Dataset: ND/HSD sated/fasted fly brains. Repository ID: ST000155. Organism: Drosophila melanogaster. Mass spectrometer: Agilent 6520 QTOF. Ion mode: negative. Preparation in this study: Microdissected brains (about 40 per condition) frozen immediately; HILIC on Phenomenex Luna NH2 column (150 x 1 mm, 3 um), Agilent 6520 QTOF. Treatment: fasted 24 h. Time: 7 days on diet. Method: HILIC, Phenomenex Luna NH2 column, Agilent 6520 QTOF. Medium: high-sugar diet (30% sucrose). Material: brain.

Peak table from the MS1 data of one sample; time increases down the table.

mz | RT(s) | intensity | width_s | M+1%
332.873 | 1200 | 7.4e2 | 19 | -
171.140 | 1201 | 8.4e2 | 52 | -
956.975 | 1202 | 9.7e2 | 48 | -
202.972 | 1203 | 1.1e3 | 9 | -
233.925 | 1205 | 8.4e2 | 9 | -
350.849 | 1207 | 1.2e3 | 38 | -
354.046 | 1208 | 1.1e3 | 9 | -
176.979 | 1208 | 8.5e2 | 20 | -
270.882 | 1209 | 1.1e3 | 8 | -
604.070 | 1209 | 8.0e2 | 9 | -
354.042 | 1210 | 1.0e3 | 9 | -
434.823 | 1210 | 7.4e2 | 7 | -
374.855 | 1211 | 8.2e2 | 31 | -
364.980 | 1211 | 7.8e2 | 17 | -
192.902 | 1213 | 1.5e3 | 19 | -
114.927 | 1213 | 1.1e3 | 39 | -
440.873 | 1213 | 1.1e3 | 8 | -
150.936 | 1214 | 1.3e3 | 32 | -
260.915 | 1214 | 9.2e2 | 25 | -
416.962 | 1214 | 7.6e2 | 36 | -
123.036 | 1215 | 1.1e3 | 43 | -
313.893 | 1216 | 8.7e2 | 19 | -
554.121 | 1217 | 9.3e2 | 8 | -
173.109 | 1217 | 7.0e2 | 25 | -
329.029 | 1219 | 9.5e2 | 95 | -
173.076 | 1219 | 7.8e2 | 6 | -
122.967 | 1219 | 6.9e2 | 18 | -
649.101 | 1221 | 1.9e3 | 10 | 34
272.089 | 1221 | 7.0e2 | 13 | -
254.957 | 1222 | 7.7e2 | 30 | -
176.895 | 1223 | 1.8e3 | 13 | -
351.860 | 1223 | 1.0e3 | 15 | -
310.901 | 1224 | 2.0e3 | 23 | -
506.816 | 1224 | 8.8e2 | 9 | -
306.075 | 1225 | 2.0e3 | 24 | -
236.913 | 1225 | 7.4e2 | 15 | -
429.833 | 1225 | 6.5e2 | 8 | -
195.907 | 1226 | 2.1e3 | 13 | -
116.928 | 1226 | 2.0e3 | 10 | -
196.914 | 1226 | 1.4e3 | 13 | -
